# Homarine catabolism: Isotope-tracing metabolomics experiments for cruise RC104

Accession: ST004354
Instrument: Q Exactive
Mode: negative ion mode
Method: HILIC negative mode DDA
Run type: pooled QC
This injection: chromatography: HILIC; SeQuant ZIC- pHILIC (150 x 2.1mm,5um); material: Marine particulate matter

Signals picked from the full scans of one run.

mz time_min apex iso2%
250.9218 21.56 2.8e4 -
316.9011 21.56 1.2e4 -
93.0164 21.58 2.5e4 -
61.0027 21.58 1.6e4 -
220.9159 21.58 1.6e4 -
280.9052 21.58 1.5e4 -
92.9585 21.58 1.5e4 -
208.9491 21.60 4.1e4 -
158.0461 21.60 2.4e4 -
156.0404 21.60 2.3e4 -
125.0536 21.60 1.7e4 -
217.0723 21.60 1.7e4 -
185.0460 21.60 1.6e4 -
164.0567 21.60 1.4e4 -
71.0125 21.60 1.4e4 -
151.0695 21.60 1.3e4 -
209.0673 21.60 1.3e4 -
61.0167 21.63 6.8e4 -
173.9767 21.63 2.6e4 -
256.2359 21.63 1.8e4 -
212.2381 21.65 2.3e4 -
61.0255 21.65 1.8e4 -
112.0026 21.65 1.7e4 -
108.0271 21.65 1.7e4 -
250.9626 21.65 1.5e4 -
199.9374 21.65 1.3e4 -
262.9012 21.67 2.1e4 -
157.0106 21.67 1.8e4 -
242.4232 21.67 1.6e4 -
211.2792 21.68 4.9e4 -
203.9282 21.68 1.6e4 -
227.0572 21.68 1.3e4 -
136.9388 21.68 1.2e4 -
230.1041 21.70 1.8e4 -
134.9848 21.70 1.7e4 -
180.0406 21.70 1.5e4 -
296.8974 21.70 1.2e4 -
134.9599 21.73 2.5e4 -
164.0455 21.75 7.8e4 -
116.0241 21.75 7.6e4 -
123.0187 21.75 6.3e4 -
174.0663 21.75 4.9e4 -
169.0510 21.75 2.6e4 -
123.0381 21.75 2.2e4 -
148.0617 21.75 2.1e4 -
192.0771 21.75 2.0e4 -
225.0886 21.75 2.0e4 -
164.0648 21.75 1.7e4 -
124.0391 21.75 1.5e4 -
187.9298 21.75 1.3e4 -
96.0316 21.75 1.3e4 -
112.9979 21.75 1.2e4 -
120.0191 21.77 5.9e4 -
193.0723 21.77 3.8e4 -
72.9918 21.77 2.3e4 -
109.0030 21.77 1.7e4 -
83.0318 21.77 1.7e4 -
218.1043 21.77 1.5e4 -
194.0562 21.77 1.5e4 -
127.0137 21.77 1.5e4 -
208.9363 21.77 1.2e4 -
121.0031 21.79 1.5e4 -
83.9928 21.79 1.5e4 -
206.1621 21.79 1.4e4 -
212.8766 21.79 1.3e4 -
61.0173 21.81 9.7e4 -
212.1224 21.81 1.6e4 -
157.0106 21.84 1.9e4 -
166.9513 21.86 1.6e4 -
61.0074 21.86 1.2e4 -
167.0564 21.87 1.9e4 -
275.4095 21.87 1.3e4 -
229.9150 21.90 2.1e4 -
274.9215 21.90 1.6e4 -
219.0882 21.90 1.5e4 -
168.9601 21.90 1.4e4 -
273.9249 21.90 1.2e4 -
230.9543 21.91 1.9e4 -
211.0731 21.91 1.2e4 -
300.9237 21.96 1.2e4 -
93.0274 21.98 1.6e4 -
199.1695 21.98 1.5e4 -
304.8861 21.98 1.4e4 -
112.0027 21.98 1.4e4 -
253.9021 21.98 1.3e4 -
107.0367 22.00 3.1e4 -
212.1320 22.00 2.9e4 -
257.9471 22.00 1.7e4 -
127.0137 22.03 1.7e4 -
83.9928 22.03 1.4e4 -
169.0510 22.03 1.3e4 -
114.0547 22.03 1.2e4 -
61.0025 22.05 2.2e4 -
206.1621 22.05 1.3e4 -
171.1381 22.07 1.9e4 -
134.9846 22.07 1.8e4 -
157.0104 22.07 1.7e4 -
122.0235 22.07 1.5e4 -
271.9005 22.07 1.5e4 -
121.0588 22.09 1.5e4 -
71.0125 22.11 1.7e4 -
107.0601 22.11 1.3e4 -
113.0231 22.11 1.2e4 -
61.1150 22.13 9.2e4 -
121.0282 22.15 4.0e4 -
208.9492 22.17 4.0e4 -
108.0271 22.17 1.6e4 -
227.0572 22.17 1.5e4 -
255.9229 22.19 1.5e4 -
298.9031 22.19 1.4e4 -
274.9445 22.19 1.4e4 -
215.9930 22.22 2.8e4 -
157.0105 22.22 1.7e4 -
211.0618 22.22 1.2e4 -
265.9094 22.24 1.3e4 -
61.0365 22.26 2.5e4 -
164.0568 22.26 1.4e4 -
119.0476 22.26 1.3e4 -
274.9218 22.26 1.3e4 -
165.0407 22.28 1.8e4 -
235.1208 22.28 1.7e4 -
143.0703 22.28 1.6e4 -
168.9602 22.28 1.5e4 -
168.0768 22.30 1.8e4 -
187.9300 22.30 1.7e4 -
203.9282 22.30 1.3e4 -
90.9322 22.30 1.3e4 -
61.0008 22.37 8.6e4 -
61.0361 22.37 3.4e4 -
262.9012 22.37 2.1e4 -
215.0820 22.37 1.4e4 -
211.9117 22.39 5.7e4 -
118.0077 22.39 2.9e4 -
212.1324 22.39 2.9e4 -
157.0106 22.39 2.2e4 -
146.0461 22.39 1.6e4 -
280.9053 22.39 1.3e4 -
160.9484 22.39 1.3e4 -
220.9159 22.41 1.7e4 -
242.4232 22.43 2.0e4 -
131.0433 22.43 1.5e4 -
256.2361 22.43 1.4e4 -
228.9332 22.43 1.4e4 -
253.9022 22.43 1.3e4 -
172.0701 22.43 1.2e4 -
180.0406 22.48 1.3e4 -
179.9411 22.48 1.2e4 -
298.9034 22.48 1.2e4 -
94.0033 22.50 6.2e4 -
167.0565 22.50 2.8e4 -
228.0694 22.50 2.1e4 -
199.9376 22.50 1.9e4 -
225.0886 22.50 1.9e4 -
61.0016 22.50 1.4e4 -
126.0661 22.50 1.4e4 -
143.0451 22.50 1.3e4 -
212.1227 22.52 1.6e4 -
160.0699 22.52 1.5e4 -
271.9004 22.52 1.3e4 -
212.2383 22.54 2.8e4 -
245.9134 22.54 2.0e4 -
108.0271 22.54 1.7e4 -
166.9513 22.54 1.5e4 -
232.9237 22.56 1.8e4 -
288.9577 22.56 1.5e4 -
189.0410 22.56 1.5e4 -
148.0617 22.56 1.4e4 -
172.9694 22.58 2.0e4 -
264.4119 22.58 1.6e4 -
167.0453 22.60 1.4e4 -
199.1695 22.65 1.2e4 -
150.9584 22.67 5.4e4 -
212.0176 22.67 3.1e4 -
123.0663 22.67 1.9e4 -
61.0058 22.67 1.5e4 -
242.1042 22.67 1.2e4 -
124.0585 22.69 1.9e4 -
220.0834 22.69 1.6e4 -
212.9273 22.69 1.5e4 -
255.0995 22.69 1.3e4 -
220.9159 22.71 1.4e4 -
194.9692 22.74 1.7e4 -
243.0996 22.74 1.3e4 -
250.9220 22.76 1.9e4 -
96.0271 22.76 1.8e4 -
139.0614 22.76 1.5e4 -
165.0183 22.76 1.2e4 -
262.9013 22.78 2.0e4 -
110.0364 22.78 1.2e4 -
208.9491 22.80 3.2e4 -
112.9979 22.80 1.3e4 -
211.2788 22.82 4.3e4 -
244.0835 22.82 2.1e4 -
155.0353 22.82 2.0e4 -
225.0887 22.82 1.9e4 -
132.0385 22.82 1.9e4 -
147.0189 22.82 1.6e4 -
156.9074 22.82 1.3e4 -
340.9161 22.82 1.3e4 -
112.0139 22.82 1.3e4 -
187.9298 22.85 2.6e4 -
122.0711 22.85 2.6e4 -
61.0043 22.85 1.8e4 -
143.0703 22.85 1.3e4 -
215.0930 22.87 1.8e4 -
227.0573 22.89 2.4e4 -
253.9241 22.89 1.9e4 -
160.9533 22.91 2.2e4 -
258.9439 22.91 1.8e4 -
316.9011 22.93 1.9e4 -
107.0601 22.93 1.8e4 -
199.1695 22.93 1.3e4 -
119.0431 22.93 1.3e4 -
211.2789 22.97 4.0e4 -
92.9660 23.04 2.2e4 -
156.9384 23.04 1.8e4 -
215.9930 23.04 1.4e4 -
216.0768 23.04 1.4e4 -
211.2786 23.06 4.3e4 -
61.9980 23.06 3.2e4 -
270.0654 23.06 2.6e4 -
135.0299 23.08 7.4e4 -
157.0108 23.08 2.9e4 -
318.8859 23.08 2.2e4 -
134.9846 23.08 2.1e4 -
212.1228 23.08 2.0e4 -
168.9601 23.08 1.8e4 -
61.0018 23.08 1.6e4 -
158.0461 23.10 4.2e4 -
263.9115 23.10 2.9e4 -
240.0886 23.10 2.1e4 -
195.9467 23.10 1.8e4 -
199.0729 23.10 1.7e4 -
211.0731 23.10 1.7e4 -
146.0963 23.10 1.3e4 -
149.9616 23.12 7.6e4 -
207.9524 23.12 4.5e4 -
229.0839 23.12 2.5e4 -
212.0257 23.12 2.1e4 -
119.0476 23.12 2.0e4 -
61.0038 23.12 2.0e4 -
212.0176 23.14 3.9e4 -
264.9427 23.14 2.9e4 -
243.0995 23.14 2.4e4 -
183.0667 23.14 2.3e4 -
290.9221 23.14 2.2e4 -
218.1042 23.14 1.4e4 -
206.0566 23.14 1.4e4 -
192.9717 23.16 8.9e4 -
61.0137 23.16 2.4e4 -
131.9967 23.16 1.8e4 -
230.9541 23.16 1.7e4 -
212.1313 23.18 4.0e4 -
138.9132 23.18 3.6e4 -
116.0191 23.18 3.3e4 -
61.0256 23.18 2.6e4 -
137.0709 23.18 2.5e4 -
234.0992 23.18 2.0e4 -
128.0454 23.18 1.9e4 -
167.0646 23.18 1.8e4 -
241.0839 23.18 1.7e4 -
212.8742 23.20 4.9e4 -
211.2789 23.20 4.8e4 -
220.0833 23.20 2.3e4 -
136.9782 23.20 2.0e4 -
190.9178 23.22 4.4e4 -
149.0709 23.22 1.9e4 -
191.9748 23.24 7.6e4 -
208.9492 23.24 4.9e4 -
61.0363 23.24 4.6e4 -
174.9402 23.24 4.5e4 -
122.0234 23.24 3.7e4 -
225.0887 23.24 2.6e4 -
233.0675 23.24 2.5e4 -
94.9629 23.26 7.7e4 -
241.9227 23.26 2.8e4 -
248.9650 23.26 2.3e4 -
108.0320 23.26 2.3e4 -
93.0181 23.26 1.8e4 -
98.0427 23.28 2.6e4 -
112.9843 23.28 1.4e4 -
116.9583 23.30 1.5e4 -
93.0187 23.32 2.8e4 -
231.0881 23.32 2.6e4 -
227.0572 23.32 2.6e4 -
188.0649 23.32 2.2e4 -
122.0541 23.32 1.8e4 -
124.0028 23.32 1.5e4 -
160.0698 23.32 1.4e4 -
173.0823 23.34 7.0e4 -
186.0776 23.34 7.0e4 -
203.0568 23.34 5.2e4 -
210.0777 23.34 2.8e4 -
180.9571 23.34 2.1e4 -
161.0346 23.34 2.0e4 -
135.9815 23.36 4.5e4 -
212.2365 23.36 4.4e4 -
212.0176 23.36 2.7e4 -
250.9218 23.36 2.5e4 -
165.0489 23.36 1.7e4 -
166.0533 23.38 2.6e4 -
92.9586 23.38 2.2e4 -
190.0806 23.38 1.7e4 -
152.9825 23.42 5.9e4 -
174.0300 23.42 3.1e4 -
99.0074 23.42 3.0e4 -
174.9735 23.42 2.9e4 -
241.0838 23.42 2.8e4 -
107.0601 23.42 2.7e4 -
193.9723 23.42 2.7e4 -
146.0236 23.42 2.4e4 -
120.9711 23.44 6.4e4 -
184.0620 23.44 4.8e4 -
132.0385 23.44 2.4e4 -
117.0286 23.44 2.4e4 -
158.0543 23.44 1.7e4 -
193.0358 23.44 1.5e4 -
164.9384 23.46 5.3e4 -
169.0510 23.46 4.3e4 -
148.0617 23.46 2.3e4 -
258.9438 23.46 1.7e4 -
106.0477 23.48 3.1e4 -
118.0077 23.48 1.8e4 -
61.0360 23.50 7.0e4 -
161.0539 23.50 2.8e4 -
61.0256 23.50 2.6e4 -
259.0947 23.50 2.3e4 -
159.0399 23.50 2.2e4 -
136.9782 23.50 2.0e4 -
237.0625 23.50 2.0e4 -
201.0410 23.50 1.9e4 -
119.0602 23.52 5.8e4 -
61.9980 23.52 4.4e4 -
185.0825 23.52 3.7e4 -
61.0364 23.52 3.6e4 -
140.0534 23.52 2.4e4 -
107.0367 23.53 5.6e4 -
92.9743 23.53 1.9e4 -
112.9843 23.53 1.6e4 -
142.0399 23.55 5.4e4 -
106.0157 23.55 3.9e4 -
129.0909 23.55 3.5e4 -
200.0934 23.55 3.2e4 -
142.0498 23.55 2.4e4 -
157.0108 23.55 1.8e4 -
181.0610 23.57 2.2e4 -
110.0364 23.59 3.1e4 -
196.0621 23.59 2.3e4 -
178.0249 23.59 2.2e4 -
168.9601 23.59 1.8e4 -
123.6939 23.59 1.7e4 -
117.0291 23.61 3.7e4 -
119.0431 23.61 2.8e4 -
137.0709 23.61 2.6e4 -
175.0504 23.61 2.4e4 -
202.0616 23.61 2.0e4 -
165.0659 23.63 5.0e4 -
162.0775 23.63 4.3e4 -
136.0392 23.63 3.2e4 -
92.9660 23.63 2.4e4 -
215.0930 23.63 2.4e4 -
123.0664 23.65 2.9e4 -
179.0647 23.65 2.4e4 -
229.0838 23.65 2.1e4 -
214.9331 23.65 1.8e4 -
131.9967 23.65 1.8e4 -
160.0142 23.67 2.3e4 -
227.0683 23.67 2.3e4 -
161.0539 23.69 3.0e4 -
258.0994 23.69 2.6e4 -
61.0086 23.69 2.3e4 -
110.0711 23.69 2.1e4 -
61.0356 23.71 4.9e4 -
164.0568 23.71 4.2e4 -
132.0304 23.71 4.0e4 -
146.0461 23.71 3.2e4 -
194.0676 23.71 2.7e4 -
61.0027 23.71 2.7e4 -
260.0787 23.71 2.5e4 -
283.6314 23.71 2.5e4 -
227.0572 23.71 2.5e4 -
196.0356 23.71 2.2e4 -
115.0217 23.71 2.1e4 -
116.0340 23.72 9.2e4 -
106.0159 23.72 5.1e4 -
228.0884 23.72 5.0e4 -
222.9294 23.72 4.9e4 -
106.0477 23.72 3.9e4 -
121.0588 23.72 3.8e4 -
158.0713 23.72 3.4e4 -
195.0879 23.72 3.3e4 -
183.0668 23.72 3.2e4 -
163.0696 23.72 3.0e4 -
123.0316 23.72 2.1e4 -
198.0778 23.74 5.2e4 -
204.0408 23.74 2.1e4 -
117.0030 23.74 2.0e4 -
211.9117 23.76 4.0e4 -
228.0695 23.76 3.3e4 -
119.0476 23.76 2.8e4 -
